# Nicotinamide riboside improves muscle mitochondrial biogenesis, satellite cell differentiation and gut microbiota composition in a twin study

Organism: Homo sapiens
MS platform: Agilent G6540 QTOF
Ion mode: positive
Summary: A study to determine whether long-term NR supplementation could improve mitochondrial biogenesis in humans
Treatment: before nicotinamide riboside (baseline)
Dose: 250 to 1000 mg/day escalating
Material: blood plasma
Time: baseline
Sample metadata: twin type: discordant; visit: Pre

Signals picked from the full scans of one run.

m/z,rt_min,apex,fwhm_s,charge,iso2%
223.117,0.86,2.1e3,3,-,-
444.368,0.86,1.8e3,4,-,-
226.159,0.86,1.7e3,20,-,-
308.295,0.86,1.5e3,38,-,-
105.954,0.86,1.4e3,15,-,-
304.231,0.86,1.3e3,2,-,-
243.137,0.86,7.4e2,7,-,-
541.450,0.86,6.3e2,16,-,-
440.378,0.86,5.8e2,6,-,-
366.371,0.86,5.0e2,5,-,-
603.270,0.86,4.9e2,5,-,-
382.258,0.86,4.8e2,5,-,-
200.166,0.86,3.9e2,6,-,-
138.091,0.87,2.3e3,4,-,-
116.071,0.87,1.2e3,7,-,-
1358.829,0.87,1.0e3,4,1,62
565.566,0.87,7.4e2,13,-,-
213.140,0.87,6.9e2,9,-,-
251.184,0.87,5.9e2,7,-,-
157.169,0.87,5.0e2,5,-,-
343.197,0.87,4.6e2,4,-,-
145.076,0.87,4.5e2,6,-,-
139.123,0.88,1.5e3,15,-,-
226.178,0.88,1.2e3,4,-,-
458.346,0.88,1.0e3,6,-,-
299.137,0.88,1.0e3,5,-,-
464.335,0.88,7.2e2,4,-,-
557.445,0.88,7.2e2,35,-,-
364.142,0.88,7.0e2,10,-,-
359.264,0.88,6.6e2,5,-,-
248.112,0.88,6.2e2,2,-,-
262.252,0.88,6.2e2,8,-,-
109.076,0.88,5.7e2,13,-,-
600.256,0.88,5.4e2,2,-,-
336.217,0.89,2.3e3,3,-,-
435.234,0.89,1.0e3,4,-,-
203.064,0.89,7.9e2,20,-,-
538.537,0.89,7.8e2,17,-,-
199.180,0.89,7.4e2,4,-,-
378.326,0.89,7.1e2,12,-,-
195.150,0.89,6.3e2,6,-,-
346.222,0.90,2.1e3,2,-,-
440.340,0.90,1.6e3,3,-,-
227.175,0.90,1.2e3,4,-,-
142.088,0.90,9.9e2,4,-,-
738.355,0.90,7.1e2,5,-,-
111.091,0.90,6.8e2,16,-,-
372.274,0.90,6.4e2,7,-,-
837.676,0.90,5.8e2,2,-,-
167.057,0.91,2.2e3,3,-,-
371.327,0.91,1.7e3,4,-,-
827.692,0.91,1.5e3,6,-,-
831.636,0.91,1.5e3,6,-,-
835.660,0.91,1.4e3,4,-,-
826.687,0.91,7.1e2,6,-,-
216.195,0.91,6.1e2,4,-,-
172.097,0.91,5.1e2,7,-,-
850.631,0.91,4.8e2,5,1,-
833.651,0.92,2.1e3,6,1,-
795.621,0.92,1.8e3,6,-,-
129.102,0.92,1.7e3,4,-,-
466.246,0.92,1.4e3,4,-,-
778.591,0.92,1.1e3,6,-,-
791.601,0.92,1.1e3,5,-,-
181.133,0.92,9.9e2,17,-,-
438.322,0.92,7.3e2,4,-,-
453.344,0.92,7.1e2,8,-,-
315.133,0.92,6.4e2,3,-,-
819.624,0.92,6.4e2,6,-,-
823.610,0.92,4.9e2,3,-,-
352.320,0.92,4.3e2,6,-,-
139.050,0.92,4.1e2,6,-,-
198.157,0.92,4.1e2,4,-,-
773.648,0.93,1.5e3,6,1,-
707.596,0.93,1.2e3,5,-,-
145.097,0.93,1.0e3,4,-,-
243.134,0.93,8.2e2,7,-,-
148.112,0.93,6.6e2,5,-,-
289.293,0.93,5.8e2,13,-,-
358.091,0.93,4.7e2,8,-,-
361.138,0.93,4.3e2,5,-,-
430.315,0.94,1.2e3,3,-,-
825.681,0.94,1.2e3,5,-,-
182.984,0.94,7.4e2,4,-,-
849.625,0.94,6.7e2,5,-,-
462.320,0.94,5.9e2,11,-,-
710.206,0.94,5.4e2,16,-,-
847.607,0.94,5.2e2,2,-,-
230.174,0.94,4.6e2,10,-,-
347.315,0.94,3.9e2,15,-,-
311.314,0.95,1.4e3,19,-,-
451.165,0.95,1.1e3,4,-,-
132.048,0.95,1.1e3,3,-,-
242.222,0.95,9.0e2,10,-,-
741.586,0.95,8.5e2,4,-,-
59.060,0.95,7.4e2,8,-,-
490.226,0.95,5.7e2,3,-,-
496.171,0.95,5.6e2,4,-,-
262.256,0.95,5.1e2,5,-,-
924.013,0.95,4.6e2,14,-,-
452.394,0.97,2.5e3,155,-,-
745.617,0.97,2.1e3,6,1,-
678.562,0.97,1.6e3,7,1,-
226.181,0.97,1.3e3,15,-,-
301.118,0.97,1.2e3,13,-,-
336.321,0.97,1.1e3,13,-,-
428.337,0.97,1.1e3,16,-,-
114.055,0.97,1.1e3,13,-,-
450.321,0.97,1.0e3,4,-,-
285.298,0.97,8.5e2,9,-,-
266.223,0.97,6.9e2,12,-,-
251.185,0.97,5.3e2,5,-,-
196.141,0.97,4.8e2,3,-,-
330.228,0.98,2.4e3,3,-,-
496.421,0.98,2.3e3,33,1,-
244.191,0.98,1.7e3,18,-,-
439.382,0.98,1.6e3,51,-,-
342.184,0.98,1.6e3,4,2,-
767.557,0.98,1.3e3,5,-,-
337.143,0.98,1.2e3,7,-,-
772.592,0.98,8.6e2,4,-,-
381.339,0.98,7.9e2,31,-,-
282.278,0.98,7.6e2,5,-,-
749.553,0.98,6.3e2,4,-,-
365.345,0.98,5.2e2,15,-,-
136.049,0.98,5.1e2,5,-,-
542.425,0.98,4.9e2,4,-,-
820.607,0.98,4.7e2,4,-,-
537.535,0.99,1.2e3,18,-,-
157.135,0.99,7.6e2,13,-,-
272.232,0.99,6.2e2,8,-,-
141.102,0.99,5.9e2,9,-,-
396.354,0.99,4.6e2,8,-,-
279.161,0.99,4.5e2,6,-,-
410.290,1.00,1.7e3,4,-,-
384.347,1.00,1.4e3,18,-,-
510.245,1.00,9.2e2,2,-,-
331.237,1.00,8.9e2,4,-,-
522.380,1.00,8.3e2,2,-,-
649.527,1.00,5.8e2,4,-,-
454.375,1.00,4.8e2,10,-,-
218.078,1.00,4.3e2,7,-,-
723.542,1.01,2.2e3,7,1,-
312.326,1.01,1.2e3,18,-,-
143.117,1.01,1.1e3,21,-,-
239.148,1.01,1.0e3,8,-,-
173.165,1.01,6.6e2,6,-,-
213.197,1.01,4.3e2,9,-,-
366.372,1.01,4.2e2,6,-,-
1432.156,1.02,2.0e3,4,1,59
144.138,1.02,1.8e3,4,-,-
739.516,1.02,1.6e3,7,-,-
802.496,1.02,7.6e2,4,-,-
1462.152,1.02,4.9e2,5,1,-
708.494,1.02,4.1e2,23,-,-
1430.146,1.03,1.2e3,4,1,-
1485.139,1.03,5.4e2,4,-,-
731.031,1.03,5.3e2,6,-,-
1487.155,1.03,4.8e2,5,-,-
790.587,1.03,4.8e2,8,-,-
1418.145,1.03,4.2e2,3,1,-
181.169,1.03,4.1e2,9,-,-
283.176,1.03,4.0e2,5,-,-
1402.112,1.04,1.5e3,5,1,-
1391.114,1.04,5.9e2,4,-,-
796.615,1.04,5.3e2,6,-,-
132.065,1.04,4.9e2,2,-,-
1461.140,1.05,7.9e2,4,-,-
322.286,1.05,7.5e2,16,-,-
102.066,1.05,5.9e2,4,-,-
137.114,1.05,4.6e2,20,-,-
803.497,1.05,4.3e2,5,-,-
728.521,1.05,3.9e2,3,-,-
78.066,1.05,3.8e2,2,-,-
700.546,1.06,1.5e3,7,-,-
125.000,1.06,1.0e3,7,-,-
740.517,1.06,8.9e2,8,-,-
1392.127,1.06,8.6e2,5,1,-
779.539,1.06,8.3e2,6,-,-
105.034,1.06,5.8e2,2,-,-
792.461,1.06,5.3e2,9,-,-
541.453,1.06,5.3e2,5,-,-
562.421,1.06,4.4e2,6,-,-
408.330,1.06,4.3e2,15,-,-
1376.096,1.07,1.9e3,4,1,-
692.564,1.07,8.3e2,5,-,-
372.273,1.07,6.1e2,21,-,-
356.191,1.07,4.3e2,6,-,-
133.077,1.07,4.1e2,4,-,-
157.170,1.08,4.3e2,6,-,-
790.451,1.08,4.3e2,7,-,-
251.102,1.08,4.3e2,2,-,-
1364.094,1.08,4.1e2,4,-,-
145.076,1.08,4.0e2,2,-,-
300.201,1.08,3.8e2,6,-,-
1374.080,1.08,3.8e2,3,-,-
570.457,1.09,2.4e3,155,-,-
382.259,1.09,1.4e3,3,-,-
248.169,1.09,1.0e3,4,-,-
1350.075,1.09,7.0e2,4,1,-
